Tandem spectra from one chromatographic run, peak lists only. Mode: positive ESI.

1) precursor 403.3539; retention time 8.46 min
{"mz_values": [117.071,121.021,129.022,131.096,135.124,136.973,149.027,150.029,165.050,167.037,177.983,184.077,251.135,307.280,376.289,401.349,403.355], "intensity_values": [5,9,5,5,14,5,100,20,5,8,6,6,5,5,7,9,19]}

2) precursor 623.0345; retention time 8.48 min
{"mz_values": [204.975,287.949,289.931,290.932,309.956,331.958,351.956,393.966,395.944,395.973,413.980,415.972,416.957,455.981,457.977,475.989,477.987,478.970,540.005,541.011,558.019,623.031], "intensity_values": [6,7,6,6,6,15,6,22,5,6,12,12,6,24,7,21,32,6,92,12,30,100]}

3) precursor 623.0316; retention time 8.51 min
{"mz_values": [269.937,287.953,289.943,309.948,331.948,351.958,353.958,354.927,393.928,393.968,395.958,413.975,415.966,455.987,457.975,475.998,477.987,478.993,540.006,541.011,558.018,623.034], "intensity_values": [8,8,7,6,13,6,9,5,7,27,7,13,15,22,7,16,34,10,100,13,44,83]}

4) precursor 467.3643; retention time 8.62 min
{"mz_values": [184.895,200.967,201.161,253.190,262.127,271.153,274.092,284.829,424.325,425.321,425.362,427.301,427.350,464.348,464.404,465.315,465.370,465.413,467.358], "intensity_values": [12,6,6,5,5,6,6,5,8,7,6,7,6,12,6,16,42,9,100]}

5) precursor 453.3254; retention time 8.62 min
{"mz_values": [96.097,136.106,153.048,163.086,184.894,196.107,218.195,247.079,301.134,319.202,403.176,413.195,416.376,450.400,451.295,451.363,451.419,453.327], "intensity_values": [7,6,6,5,7,6,7,6,5,5,6,6,5,6,15,13,6,100]}

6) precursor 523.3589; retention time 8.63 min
{"mz_values": [184.875,184.894,218.904,250.906,267.120,268.295,272.305,282.295,296.334,297.332,299.112,327.148,421.281,455.298,457.314,458.325,467.279,481.316,483.322,521.369,521.417,523.364], "intensity_values": [6,9,5,6,9,9,5,5,11,5,5,11,5,6,5,7,11,6,6,12,6,100]}

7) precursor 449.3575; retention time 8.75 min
{"mz_values": [95.086,109.104,129.991,149.026,152.143,158.960,177.038,182.907,184.894,185.877,295.214,296.184,331.178,356.289,414.378,446.351,446.409,447.338,447.389,449.359], "intensity_values": [6,4,3,7,3,4,3,3,5,4,3,4,3,3,4,5,4,14,4,100]}

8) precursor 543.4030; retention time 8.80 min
{"mz_values": [135.008,141.122,145.073,162.055,166.133,175.076,179.098,184.889,200.955,216.909,226.921,284.286,321.861,431.276,476.377,476.410,505.350,519.321,541.323,541.444,541.570,543.401], "intensity_values": [4,2,2,2,2,2,2,3,14,3,2,4,2,3,3,2,2,2,4,2,2,100]}

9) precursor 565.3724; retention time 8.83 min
{"mz_values": [137.055,158.968,184.894,226.952,252.871,327.209,347.221,362.934,369.138,421.263,421.293,422.290,429.283,451.317,505.348,506.358,507.354,563.306,563.359,563.408,563.448,565.368], "intensity_values": [4,11,6,27,3,3,3,3,5,7,7,5,3,3,26,4,4,3,7,5,8,100]}

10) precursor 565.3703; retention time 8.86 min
{"mz_values": [158.970,184.893,207.070,226.880,226.953,253.137,301.294,326.249,369.147,389.342,421.295,430.382,500.371,505.312,505.352,506.308,506.351,562.402,562.442,563.381,563.420,565.369], "intensity_values": [31,8,8,8,62,5,6,6,6,6,14,5,7,17,22,8,8,5,6,14,22,100]}

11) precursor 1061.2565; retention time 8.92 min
{"mz_values": [158.967,200.956,216.918,226.950,239.086,252.882,294.939,299.036,352.888,355.071,456.186,598.961,1058.945,1059.007,1059.255,1061.256], "intensity_values": [5,4,4,13,3,3,5,4,4,6,3,3,3,4,100,78]}

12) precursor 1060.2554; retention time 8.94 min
{"mz_values": [158.968,167.058,169.061,216.923,223.069,225.036,226.954,239.093,284.812,299.032,299.064,300.065,301.051,310.928,320.857,355.059,359.031,446.908,498.907,514.880,624.846,1060.258], "intensity_values": [5,3,3,3,3,3,11,4,3,5,10,6,5,3,3,4,4,4,3,3,3,100]}

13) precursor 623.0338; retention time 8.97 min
{"mz_values": [125.998,200.955,216.926,226.956,289.943,331.954,340.351,351.965,352.944,353.954,393.970,413.980,415.976,455.985,475.983,477.987,539.917,540.004,540.985,541.018,558.017,623.029], "intensity_values": [8,11,15,13,8,13,9,11,7,9,22,24,18,18,20,34,14,100,8,9,31,79]}

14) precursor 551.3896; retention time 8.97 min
{"mz_values": [97.110,181.083,184.892,200.947,225.076,267.121,296.325,298.352,309.189,313.177,314.184,327.136,436.296,449.335,485.347,495.326,496.323,507.323,548.434,549.390,549.446,551.388], "intensity_values": [3,3,3,3,5,5,3,4,3,12,4,8,4,3,4,9,4,3,4,11,7,100]}

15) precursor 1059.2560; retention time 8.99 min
{"mz_values": [167.055,200.955,222.084,225.046,226.954,239.092,240.101,295.112,299.062,300.061,301.051,344.979,355.068,356.076,357.034,357.079,359.027,415.032,429.092,430.097,431.063,1059.259], "intensity_values": [9,7,5,5,16,13,12,5,13,6,6,5,21,9,8,5,6,5,8,8,5,100]}

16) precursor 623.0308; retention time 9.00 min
{"mz_values": [158.968,216.920,226.951,287.943,291.947,311.293,331.952,340.351,351.963,393.976,413.980,415.961,455.982,475.988,477.986,539.939,540.002,541.001,557.993,558.017,621.433,623.024], "intensity_values": [9,8,10,8,8,8,13,9,11,16,12,10,8,12,34,12,100,9,24,27,12,69]}

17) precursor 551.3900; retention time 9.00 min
{"mz_values": [133.098,153.132,242.820,245.084,271.171,296.331,297.327,298.351,311.281,313.185,436.305,449.326,470.201,485.348,508.299,511.371,513.356,528.409,548.402,549.319,549.438,551.398], "intensity_values": [7,10,10,7,8,14,9,18,10,13,9,9,7,28,8,10,7,9,8,11,42,100]}

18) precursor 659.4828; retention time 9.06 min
{"mz_values": [158.970,161.026,163.005,164.921,200.951,216.923,226.951,227.947,252.875,281.166,284.053,309.130,320.863,447.185,533.422,612.527,656.476,657.396,657.449,657.496,657.644,659.485], "intensity_values": [4,2,3,2,5,5,7,2,4,2,3,3,4,2,2,3,3,2,6,7,3,100]}

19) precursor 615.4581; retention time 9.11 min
{"mz_values": [109.105,158.974,190.099,206.901,215.140,216.929,226.945,235.159,250.882,257.218,264.211,277.220,319.202,363.245,410.850,425.298,516.403,612.276,613.396,613.433,615.461], "intensity_values": [1,3,1,2,1,5,2,1,2,1,1,1,1,1,1,1,1,2,2,5,100]}

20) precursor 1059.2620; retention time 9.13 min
{"mz_values": [167.062,168.050,226.954,227.040,239.096,240.098,241.091,281.045,295.088,299.063,300.053,355.071,356.069,357.068,359.030,373.063,429.079,430.093,430.905,504.087,515.905,1059.253], "intensity_values": [10,5,16,7,27,14,5,5,6,20,5,22,15,10,10,5,6,6,4,4,6,100]}

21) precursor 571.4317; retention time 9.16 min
{"mz_values": [162.059,163.051,200.946,200.964,216.928,226.956,245.084,252.882,265.172,265.191,293.209,311.276,312.303,316.234,459.306,501.399,529.394,569.370,569.406,569.449,569.571,571.430], "intensity_values": [2,1,2,3,2,2,1,4,1,2,2,2,1,2,3,1,2,2,4,2,2,100]}

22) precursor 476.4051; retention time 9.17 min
{"mz_values": [135.005,180.109,184.888,191.032,473.351,473.414,473.485,474.393,474.437,476.402], "intensity_values": [17,5,4,4,6,15,4,4,4,100]}

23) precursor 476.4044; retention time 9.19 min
{"mz_values": [149.015,173.097,196.113,222.121,273.960,388.392,414.349,473.405,474.349,474.415,476.407], "intensity_values": [6,7,5,5,5,6,6,15,12,6,100]}

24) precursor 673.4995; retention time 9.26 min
{"mz_values": [158.937,197.068,200.956,218.929,226.933,226.966,238.144,248.990,287.163,317.223,336.915,348.241,349.222,365.213,397.275,630.380,670.345,671.397,671.475,671.656,673.501], "intensity_values": [5,5,49,6,6,5,12,5,8,5,7,5,5,6,5,8,6,10,8,5,100]}

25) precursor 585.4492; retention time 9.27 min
{"mz_values": [102.135,119.090,142.125,158.939,158.970,176.070,184.878,197.063,226.950,244.111,265.867,279.196,321.244,329.195,339.783,434.303,437.201,459.316,525.381,583.412,583.485,585.443], "intensity_values": [4,5,5,5,13,10,5,5,10,4,4,6,5,4,4,4,4,5,7,22,6,100]}

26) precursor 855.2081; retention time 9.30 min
{"mz_values": [158.969,184.881,200.952,216.931,225.045,226.954,243.930,310.841,310.909,315.171,336.928,348.983,355.072,357.062,378.917,379.898,429.099,513.385,585.387,850.808,852.512,855.201], "intensity_values": [11,3,5,8,4,15,3,4,4,3,3,3,6,3,6,3,3,4,4,3,3,100]}

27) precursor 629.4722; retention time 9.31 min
{"mz_values": [158.974,184.886,191.030,191.108,201.941,218.935,226.947,245.080,265.020,373.195,375.246,375.303,503.348,513.395,559.320,559.366,560.257,560.358,627.391,627.458,627.495,629.474], "intensity_values": [6,3,10,3,3,3,10,3,3,4,3,3,4,3,4,9,4,3,4,5,6,100]}

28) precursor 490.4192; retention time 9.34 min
{"mz_values": [141.096,147.119,158.965,184.874,212.146,216.926,218.924,222.078,226.956,230.139,268.982,284.788,400.285,470.362,487.348,487.399,488.430,490.420], "intensity_values": [6,9,7,6,10,14,5,6,7,9,5,6,5,5,11,12,7,100]}

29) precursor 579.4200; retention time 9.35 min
{"mz_values": [158.965,176.070,183.017,199.147,226.958,227.208,245.076,257.995,267.085,269.240,297.180,319.231,327.133,330.184,464.339,478.373,523.373,576.412,576.443,577.414,577.475,579.420], "intensity_values": [7,4,4,4,6,4,7,5,5,4,4,5,16,5,7,4,7,4,8,14,21,100]}

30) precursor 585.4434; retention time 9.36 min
{"mz_values": [102.130,135.008,158.970,176.068,184.893,200.957,226.959,244.991,245.082,260.139,285.270,330.223,339.330,345.238,383.021,384.339,474.307,529.405,582.434,583.307,583.403,585.446], "intensity_values": [3,4,4,6,6,11,7,4,14,3,3,4,3,3,4,4,3,3,3,4,25,100]}

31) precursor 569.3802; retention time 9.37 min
{"mz_values": [158.968,162.058,175.116,200.957,226.952,236.190,252.873,284.165,284.285,311.294,312.310,332.313,345.116,387.261,457.217,457.267,458.252,499.357,529.405,567.416,567.457,569.379], "intensity_values": [44,11,4,7,100,6,6,5,8,10,8,4,5,5,9,11,8,5,6,6,11,41]}

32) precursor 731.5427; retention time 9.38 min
{"mz_values": [158.963,184.073,200.955,226.909,226.950,252.876,255.979,260.950,270.982,283.258,292.174,322.863,433.215,486.369,560.454,561.448,686.441,728.547,729.376,729.453,729.536,731.542], "intensity_values": [4,2,5,2,10,2,2,2,2,2,2,2,2,2,2,2,2,2,2,2,2,100]}

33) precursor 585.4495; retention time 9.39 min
{"mz_values": [158.964,186.891,202.135,208.183,216.926,226.953,237.156,245.079,246.075,289.131,299.123,321.232,327.235,339.327,345.244,347.259,457.406,582.478,583.382,583.440,583.473,585.446], "intensity_values": [8,6,4,5,9,7,4,16,6,4,6,7,5,9,5,6,4,7,17,13,11,100]}

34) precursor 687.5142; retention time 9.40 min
{"mz_values": [158.967,184.082,191.029,208.897,216.925,226.955,307.221,325.208,552.419,553.388,619.486,684.488,685.285,685.442,685.501,685.665,687.515], "intensity_values": [1,1,1,1,1,1,1,1,1,1,1,1,1,7,2,1,100]}

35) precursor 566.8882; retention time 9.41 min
{"mz_values": [135.011,158.968,176.072,184.845,184.894,226.954,230.181,239.159,283.267,284.283,294.952,311.207,311.294,312.287,362.922,457.263,499.368,525.337,525.365,527.394,564.397,565.363], "intensity_values": [6,63,4,5,9,100,4,4,11,7,5,4,4,5,4,5,5,4,4,5,8,5]}

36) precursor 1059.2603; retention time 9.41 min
{"mz_values": [167.055,216.924,225.040,226.952,239.098,241.096,299.059,301.063,355.069,356.076,357.063,358.069,359.038,361.031,373.087,415.048,416.043,429.089,430.069,503.113,505.110,1059.259], "intensity_values": [12,7,9,12,19,11,23,8,34,13,12,6,6,5,8,6,6,7,6,5,5,100]}

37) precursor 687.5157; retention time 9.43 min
{"mz_values": [149.100,158.976,165.105,181.052,190.164,200.947,216.929,226.950,229.123,234.164,295.225,367.282,369.006,432.226,549.428,550.437,553.424,618.466,622.512,643.386,685.428,687.514], "intensity_values": [1,1,1,1,1,1,1,2,1,1,1,1,1,1,1,1,1,1,1,1,9,100]}

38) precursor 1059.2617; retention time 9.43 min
{"mz_values": [167.061,168.061,216.925,226.953,239.099,240.099,241.098,294.949,299.058,300.066,301.053,355.067,356.063,357.075,359.000,359.026,361.034,362.911,415.015,415.043,429.062,1059.258], "intensity_values": [7,7,7,21,18,13,11,6,18,8,12,28,11,15,7,10,6,7,7,10,7,100]}

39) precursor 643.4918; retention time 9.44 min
{"mz_values": [158.978,172.086,181.158,194.167,200.952,218.918,226.959,263.183,271.099,336.930,353.997,369.842,387.252,405.252,506.396,532.375,575.424,577.483,640.586,641.442,641.488,643.490], "intensity_values": [1,1,1,1,1,1,1,1,1,1,1,1,1,1,1,1,1,1,1,1,3,100]}

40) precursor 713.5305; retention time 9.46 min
{"mz_values": [146.987,157.015,158.972,200.957,216.922,218.923,226.954,256.919,257.098,301.220,369.153,400.280,430.814,575.477,588.410,709.366,711.443,711.545,713.533], "intensity_values": [3,2,4,5,4,2,6,2,2,3,3,2,2,2,2,2,3,3,100]}

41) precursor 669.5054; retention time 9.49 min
{"mz_values": [158.969,190.926,200.952,216.925,226.910,226.951,242.898,270.970,302.975,311.298,362.926,388.248,399.141,465.258,508.454,549.356,557.386,622.523,666.492,667.401,667.481,669.506], "intensity_values": [7,1,2,1,1,8,1,1,1,1,1,1,1,1,1,1,2,1,1,1,1,100]}

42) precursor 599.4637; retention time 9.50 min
{"mz_values": [158.966,200.950,226.950,227.971,283.249,312.281,321.234,343.218,345.229,487.331,488.325,597.406,597.440,597.488,599.460], "intensity_values": [3,3,2,1,1,1,1,1,1,2,1,1,1,1,100]}

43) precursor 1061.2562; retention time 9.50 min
{"mz_values": [167.055,168.059,216.918,225.047,226.955,227.958,239.094,241.094,310.993,352.891,356.054,357.061,359.033,359.067,360.051,362.911,430.090,498.895,1058.992,1059.066,1059.259,1061.254], "intensity_values": [4,4,12,5,29,4,12,4,5,6,4,6,5,4,5,10,5,6,4,8,91,100]}

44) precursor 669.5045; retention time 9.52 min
{"mz_values": [158.964,175.134,188.032,200.958,201.954,215.071,226.950,248.203,256.136,331.216,413.237,535.437,541.414,557.384,599.454,600.460,601.476,602.508,666.472,667.402,667.489,669.504], "intensity_values": [4,1,1,8,2,1,13,1,1,1,1,1,1,2,2,2,1,1,2,1,2,100]}

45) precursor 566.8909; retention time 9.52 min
{"mz_values": [113.069,158.931,158.969,167.067,226.879,226.954,227.959,284.304,294.946,312.320,325.210,362.900,362.928,528.400,563.500,564.417,564.446,565.384], "intensity_values": [3,5,51,3,3,100,5,3,5,3,3,3,5,3,3,5,4,6]}

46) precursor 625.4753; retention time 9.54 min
{"mz_values": [158.966,200.954,216.923,218.922,226.952,311.285,312.305,319.217,331.952,340.355,341.363,395.967,455.989,477.995,540.007,558.006,622.027,622.436,623.040,623.411,623.460,625.481], "intensity_values": [5,3,8,5,12,3,2,4,3,2,2,2,2,3,8,2,38,12,8,4,7,100]}

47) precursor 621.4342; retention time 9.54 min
{"mz_values": [207.070,216.926,226.955,393.966,413.975,415.983,455.987,457.974,475.993,477.355,477.989,539.996,540.982,541.011,557.956,558.012,561.406,562.383,562.417,619.453,619.485,621.436], "intensity_values": [6,9,15,15,10,6,8,6,7,7,22,30,8,8,7,14,22,6,8,10,12,100]}

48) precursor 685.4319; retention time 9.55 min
{"mz_values": [158.968,167.073,176.046,206.893,216.927,218.924,226.950,280.918,284.913,286.054,288.954,343.221,412.754,433.308,461.388,549.445,550.456,619.409,621.391,621.435,683.521,685.434], "intensity_values": [10,7,8,9,32,16,16,10,8,8,8,8,9,7,8,24,8,8,12,7,29,100]}

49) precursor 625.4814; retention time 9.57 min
{"mz_values": [158.966,216.924,218.922,226.953,311.303,319.220,340.356,352.932,394.979,413.966,475.961,477.994,539.958,540.004,557.983,560.470,622.030,622.440,623.035,623.431,623.513,625.479], "intensity_values": [8,13,3,13,2,4,3,2,2,3,2,4,3,5,2,2,41,6,13,6,3,100]}

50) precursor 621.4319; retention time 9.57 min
{"mz_values": [158.970,216.929,226.952,292.923,311.944,329.949,331.959,351.950,393.969,415.979,455.990,475.988,477.336,477.973,539.911,540.002,558.019,561.404,618.497,619.445,619.481,621.432], "intensity_values": [10,15,15,8,9,7,9,8,19,9,15,11,7,20,7,63,25,21,8,15,17,100]}

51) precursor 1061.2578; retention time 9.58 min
{"mz_values": [149.047,158.964,216.933,221.084,225.052,226.953,228.940,293.087,294.944,299.059,300.056,300.951,355.076,360.032,362.922,420.882,555.444,1058.910,1059.003,1059.069,1059.256,1061.262], "intensity_values": [4,8,5,7,9,25,4,4,7,6,5,4,6,4,11,5,5,5,5,8,100,81]}

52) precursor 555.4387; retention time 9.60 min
{"mz_values": [158.967,198.123,216.925,217.044,226.951,228.955,268.305,301.201,354.960,361.070,454.250,461.367,513.393,515.409,517.393,552.412,552.443,553.373,553.410,553.628,555.439], "intensity_values": [31,6,27,5,28,6,5,6,5,6,6,5,8,6,7,6,7,16,19,5,100]}

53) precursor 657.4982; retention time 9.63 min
{"mz_values": [158.971,200.112,200.955,216.924,226.954,319.222,365.221,369.142,370.157,377.261,378.250,399.185,533.446,589.466,591.504,592.447,654.494,655.423,655.510,657.504], "intensity_values": [10,4,5,17,14,4,3,4,3,17,5,4,5,4,4,5,4,6,11,100]}

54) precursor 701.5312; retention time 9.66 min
{"mz_values": [156.995,158.968,184.074,200.954,207.130,226.872,226.953,275.285,294.939,362.846,362.921,430.916,563.450,565.492,575.388,575.472,641.504,697.531,698.489,699.498,699.540,701.536], "intensity_values": [3,35,3,6,3,4,85,3,8,3,10,4,6,3,3,4,3,3,5,5,6,100]}

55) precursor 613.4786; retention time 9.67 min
{"mz_values": [135.005,149.020,158.965,176.070,190.114,200.919,200.954,217.918,226.956,275.895,301.075,307.225,328.239,343.230,344.228,355.247,357.286,384.279,501.365,611.384,611.469,613.477], "intensity_values": [8,7,6,4,4,4,5,4,14,4,5,4,4,4,5,4,4,4,4,6,12,100]}

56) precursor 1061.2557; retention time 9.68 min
{"mz_values": [158.967,167.046,216.919,225.044,226.952,239.081,240.095,243.949,299.061,336.931,355.075,356.066,357.065,358.061,362.944,420.877,430.919,655.455,930.227,1059.070,1059.239,1061.253], "intensity_values": [5,8,7,9,42,10,6,5,8,11,9,13,5,5,7,6,8,5,8,6,92,100]}

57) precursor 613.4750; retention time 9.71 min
{"mz_values": [135.008,167.057,216.926,225.045,239.065,239.096,240.103,268.974,285.008,286.006,287.004,299.035,299.063,300.065,344.974,355.063,356.072,357.068,358.029,419.994,610.487,613.479], "intensity_values": [6,12,12,7,6,29,10,5,17,5,7,6,22,9,5,25,19,20,5,7,5,100]}

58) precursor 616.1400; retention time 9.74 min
{"mz_values": [167.049,169.053,195.106,216.923,226.944,239.093,244.097,285.004,287.025,300.068,343.210,357.068,358.067,359.063,574.403,613.479,614.366,614.479,616.140], "intensity_values": [5,6,5,5,8,5,4,3,4,3,3,6,5,5,3,100,6,55,82]}

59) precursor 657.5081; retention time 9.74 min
{"mz_values": [138.992,158.958,158.973,159.002,216.929,219.063,226.947,252.867,283.256,349.270,430.266,442.290,587.326,587.400,588.406,589.496,590.504,591.491,654.505,655.448,655.529,657.507], "intensity_values": [5,10,8,4,13,34,18,7,6,4,4,4,7,13,7,23,6,5,5,4,7,100]}

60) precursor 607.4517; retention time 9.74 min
{"mz_values": [149.047,167.057,200.952,225.044,226.954,239.048,239.097,240.100,285.011,286.007,299.060,303.020,355.065,356.070,373.074,415.037,418.996,419.995,551.381,605.403,605.468,607.460], "intensity_values": [10,30,72,18,11,13,70,16,53,14,80,17,100,14,15,14,20,14,10,13,18,95]}

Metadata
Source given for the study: animalia
MS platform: maXis
Preparation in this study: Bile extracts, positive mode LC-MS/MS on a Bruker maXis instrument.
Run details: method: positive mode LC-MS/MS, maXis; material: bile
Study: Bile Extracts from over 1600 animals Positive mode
